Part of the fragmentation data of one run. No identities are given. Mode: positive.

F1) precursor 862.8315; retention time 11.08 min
Peak m/z	int (%)
561.5262	11
563.5408	14
565.5582	89
575.5058	15
589.5568	47
591.5717	7
603.5348	6
845.8024	12
862.8236	100

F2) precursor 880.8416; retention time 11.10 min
Peak m/z	int (%)
535.5468	5
551.5043	6
579.5372	38
593.5533	12
607.5690	27
880.8354	100

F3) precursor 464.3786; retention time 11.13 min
Peak m/z	int (%)
74.0970	69
88.1098	8
186.9977	4
301.1409	4
341.0073	3
343.0239	9
343.0380	3
391.2859	5
404.3624	3
429.2544	2
431.0956	7
447.1053	8
447.1329	7
447.3371	2
447.3718	6
464.3741	100

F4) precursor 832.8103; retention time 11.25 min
Peak m/z	int (%)
533.5300	5
535.5466	50
559.5444	36
561.5612	10
649.5125	2
832.8179	100

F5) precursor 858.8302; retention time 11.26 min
Peak m/z	int (%)
535.5493	2
557.5295	1
559.5423	25
561.5640	35
563.5809	6
585.5645	5
587.5737	2
841.8063	7
858.8332	100

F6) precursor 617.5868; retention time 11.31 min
Peak m/z	int (%)
57.0732	1
71.0859	1
85.0981	1
85.1052	1
321.2892	3
337.3486	2
339.1571	2
499.1632	2
513.8252	2
558.0022	1
558.1402	6
558.1603	4
558.1901	2
582.3658	2
617.5848	100

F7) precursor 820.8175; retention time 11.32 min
Peak m/z	int (%)
519.5150	6
521.5314	24
533.5328	2
535.5458	4
547.5397	44
549.4932	1
549.5629	17
561.5640	5
575.5771	3
803.6793	2
803.7870	2
820.8117	100

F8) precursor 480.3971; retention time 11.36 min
Peak m/z	int (%)
88.1122	83
89.1140	27
90.1203	3
167.9915	20
462.2456	10
480.3982	100

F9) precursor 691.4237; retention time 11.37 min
Peak m/z	int (%)
301.1405	32
369.3492	13
370.3543	21
413.2662	100
691.4156	38

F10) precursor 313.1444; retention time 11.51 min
Peak m/z	int (%)
62.9806	4
65.0390	5
80.9492	3
88.1085	6
91.0533	69
104.9914	6
105.0278	27
149.0215	100
170.1165	5
187.0328	15
195.0055	4
205.0859	41
226.9916	16
231.0652	5
239.0647	8
244.9506	15
245.2090	6
266.9694	4
269.0295	25
269.0464	6
281.2480	7
313.1451	60

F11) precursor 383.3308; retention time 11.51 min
Peak m/z	int (%)
301.1409	100
383.3306	51

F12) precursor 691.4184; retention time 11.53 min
Peak m/z	int (%)
301.1410	33
369.3532	10
370.3549	14
413.2671	100
691.4191	38

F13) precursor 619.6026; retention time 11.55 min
Peak m/z	int (%)
57.0349	1
57.0731	1
85.1062	1
183.2126	1
559.1968	1
559.2234	1
617.6343	1
619.6046	100

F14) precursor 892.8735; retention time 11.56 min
Peak m/z	int (%)
565.5544	3
577.5232	9
591.5703	13
593.5894	59
605.5538	4
619.6022	54
621.6229	10
827.6631	5
857.7145	7
875.8499	14
892.8644	100

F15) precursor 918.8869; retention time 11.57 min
Peak m/z	int (%)
575.5057	4
591.5734	4
593.5878	2
603.5352	13
617.5895	24
619.6030	47
621.6211	66
645.6196	22
647.6349	6
901.8653	13
918.8892	100

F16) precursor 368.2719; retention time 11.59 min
Peak m/z	int (%)
88.1118	100
89.1152	49
90.1182	7
199.9634	4
323.3133	3
368.2680	68

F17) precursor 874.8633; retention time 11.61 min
Peak m/z	int (%)
531.5110	5
547.5460	7
561.5622	5
573.5634	19
575.5042	60
575.5736	100
577.5197	39
577.5931	67
589.5942	4
601.5198	54
601.5912	13
603.5359	14
603.6066	12
857.7611	9
857.8312	8

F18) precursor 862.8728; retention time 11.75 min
Peak m/z	int (%)
505.4996	2
533.5309	2
535.5471	7
561.5615	16
563.5774	44
589.5929	32
591.6082	6
845.8384	2
862.8622	100

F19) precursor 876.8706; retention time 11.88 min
Peak m/z	int (%)
533.5321	3
549.5636	15
561.5627	7
563.5781	3
575.5792	20
576.5091	5
577.5186	100
577.5939	51
578.5241	3
579.5305	4
589.5942	7
603.5372	59
603.6088	37
605.6260	11
859.7921	4
859.8553	5

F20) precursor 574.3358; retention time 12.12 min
Peak m/z	int (%)
149.0221	43
205.0840	41
279.1587	100
296.1854	4
574.3370	5

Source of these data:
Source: Mus musculus
Run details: strain: C57BL/6; material: plasma; time: 16 weeks of age; treatment: control diet
Data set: Metabolomics Workbench ST000676 - GNPS - Effect of high fat diet and streptozotocin treatment on neuropathy
Repository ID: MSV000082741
